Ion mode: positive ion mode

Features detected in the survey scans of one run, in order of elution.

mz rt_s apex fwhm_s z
142.946 607 9.2e0 4 -
169.980 609 1.5e1 3 -
102.031 609 1.2e1 4 -
258.881 609 2.3e1 4 -
145.953 609 2.0e1 4 -
259.901 609 9.1e0 4 -
100.009 609 8.4e0 5 -
256.921 610 1.3e1 4 -
253.893 610 7.3e0 5 -
113.962 611 3.2e1 5 -
243.885 611 2.1e1 5 -
730.300 611 2.0e1 6 -
415.199 611 2.0e1 3 -
112.520 611 2.4e1 8 -
113.968 612 3.8e1 5 -
184.990 612 8.6e1 10 -
130.010 612 1.4e1 5 -
184.986 613 8.2e1 5 1
145.958 613 2.0e1 5 -
101.068 613 1.8e1 8 -
114.015 613 6.6e0 4 -
199.984 614 1.7e1 3 -
176.963 614 1.1e1 6 -
143.964 614 3.5e1 10 -
111.978 614 1.3e1 3 -
101.041 614 7.4e0 5 -
101.004 615 6.1e0 6 -
113.963 615 4.3e1 3 -
139.990 616 2.1e1 4 -
730.251 616 1.4e1 3 -
129.053 616 6.1e0 4 -
113.016 616 2.6e1 7 -
366.624 616 5.1e0 5 -
147.969 617 2.2e1 3 -
110.525 617 1.5e1 5 -
111.524 617 4.4e1 4 -
143.959 618 4.0e1 5 -
154.989 618 3.8e1 4 -
188.970 618 9.6e0 6 -
117.941 618 7.1e0 4 -
113.968 619 4.4e1 13 -
149.960 619 1.9e1 5 -
152.984 619 3.0e0 6 -
159.966 619 2.8e1 8 -
156.972 619 2.8e1 5 -
100.510 620 4.5e1 49 -
183.974 620 8.1e0 5 -
236.944 620 1.6e1 6 -
659.370 620 1.3e1 4 -
139.020 620 1.1e1 6 -
125.969 621 1.1e1 6 -
109.026 621 8.4e0 6 -
238.954 622 4.1e0 5 -
143.964 622 3.3e1 5 -
403.840 622 8.1e0 4 -
111.523 623 5.2e1 8 -
185.994 623 1.1e1 4 -
148.960 623 1.1e1 7 -
115.961 623 1.3e1 5 -
140.986 624 2.0e1 5 -
141.964 624 8.5e1 3 -
101.038 624 1.0e1 3 -
141.012 625 8.3e0 5 -
241.890 625 5.4e1 4 -
112.531 626 1.0e1 6 -
151.985 626 5.1e0 7 -
187.963 627 1.6e1 5 -
114.013 628 1.1e1 5 -
153.000 628 6.1e0 6 -
213.159 628 2.4e1 5 -
184.988 629 9.1e1 6 -
182.986 629 5.3e1 7 -
181.132 630 1.6e1 6 -
115.974 630 1.5e1 3 -
201.018 630 2.0e1 4 -
139.027 631 1.1e1 2 -
126.978 631 8.7e0 3 -
141.001 632 2.8e1 3 -
110.523 632 1.2e1 4 -
125.975 632 9.3e0 7 -
518.314 633 2.6e1 4 -
112.516 633 2.5e1 7 -
187.969 633 1.4e1 3 -
223.990 634 1.8e1 4 -
258.878 635 1.8e1 4 -
241.888 635 6.3e1 8 -
101.005 635 1.2e1 4 -
147.968 636 2.1e1 3 -
171.999 636 2.2e1 3 -
139.991 638 2.7e1 3 -
181.116 638 7.0e0 6 -
139.020 638 1.2e1 10 -
113.967 639 4.7e1 5 -
145.002 639 8.1e0 6 -
159.971 639 2.6e1 4 -
165.986 640 2.0e1 7 -
110.526 640 1.3e1 3 -
112.519 641 2.5e1 5 -
126.977 641 7.1e0 7 -
111.524 641 5.7e1 9 -
113.016 642 3.9e1 12 -
141.000 642 3.3e1 4 -
171.989 643 2.9e1 7 -
159.955 643 1.7e1 4 -
109.524 643 9.1e0 3 -
110.521 643 1.6e1 4 -
145.922 643 1.3e1 4 -
242.903 643 1.1e1 6 -
210.932 643 3.0e0 3 -
113.962 644 3.3e1 5 -
476.301 644 1.1e1 3 -
147.982 645 1.4e1 3 -
158.008 646 2.6e1 8 -
199.981 646 1.2e1 5 -
101.016 646 9.0e0 4 -
101.036 646 6.1e0 4 -
111.522 646 4.9e1 5 -
158.015 646 2.2e1 7 -
101.066 646 2.0e1 3 -
113.965 647 5.1e1 15 -
159.972 648 2.6e1 4 -
282.904 648 2.3e1 3 -
184.985 648 8.4e1 4 -
139.985 649 2.6e1 4 -
187.973 649 1.9e1 4 -
102.510 649 5.1e0 4 -
110.523 649 9.5e0 4 -
125.985 650 1.2e1 3 -
160.975 650 7.6e0 5 -
129.054 650 5.9e0 4 -
101.507 650 8.1e0 4 -
151.973 651 6.1e0 3 -
113.521 651 4.1e0 4 -
110.022 652 8.5e1 3 -
102.035 652 1.8e1 8 -
299.907 652 9.2e0 5 -
101.072 652 2.3e1 9 -
102.026 652 9.1e0 4 -
223.986 653 2.8e1 5 -
275.892 653 1.0e1 7 -
101.018 653 9.6e0 4 -
128.955 654 3.6e1 4 -
143.965 655 5.1e1 13 -
256.917 655 1.3e1 5 -
160.978 655 1.0e1 6 -
117.956 655 9.1e0 5 -
110.961 655 6.1e0 4 -
130.000 655 9.1e0 5 -
130.970 656 6.7e1 5 -
241.891 656 6.7e1 10 -
139.991 656 2.9e1 4 -
197.970 657 3.0e0 5 -
111.970 657 1.0e1 3 -
155.976 658 8.7e0 4 -
139.028 658 1.4e1 3 -
113.010 659 2.0e1 5 -
113.028 659 1.6e1 5 -
114.021 659 1.1e1 10 -
100.014 659 1.4e1 5 -
102.096 660 5.1e0 4 -
101.073 660 1.7e1 3 -
161.988 660 4.1e0 3 -
131.974 661 9.2e0 4 -
201.996 661 7.1e0 5 -
102.509 662 6.4e0 3 -
147.972 662 2.0e1 3 -
114.978 662 9.1e0 3 -
111.524 663 5.2e1 14 -
112.973 663 7.4e0 4 -
113.969 663 3.9e1 4 -
241.894 664 5.1e1 3 -
112.522 664 3.9e1 12 -
128.945 664 1.5e1 3 -
125.974 664 1.0e1 4 -
109.016 664 6.1e0 6 -
141.961 664 8.5e1 3 -
180.990 664 5.1e0 5 -
149.957 665 2.2e1 7 -
142.994 665 1.6e1 6 -
199.986 665 1.6e1 7 -
170.003 666 6.1e0 4 -
304.888 667 1.1e1 5 -
113.966 667 4.1e1 7 -
154.981 668 3.4e1 4 -
196.003 668 8.6e0 4 -
102.021 668 9.1e0 4 -
130.004 669 1.0e1 5 -
129.060 669 4.8e0 3 -
112.951 669 6.1e0 5 -
391.761 669 5.1e0 5 -
182.984 670 6.3e1 5 -
243.887 670 2.1e1 4 -
147.963 671 1.4e1 5 -
115.961 673 1.3e1 4 -
306.873 673 9.8e0 7 -
100.509 673 4.4e1 3 -
100.012 674 1.6e1 3 -
143.964 674 4.6e1 2 -
101.079 674 1.8e1 5 -
169.980 674 1.4e1 6 -
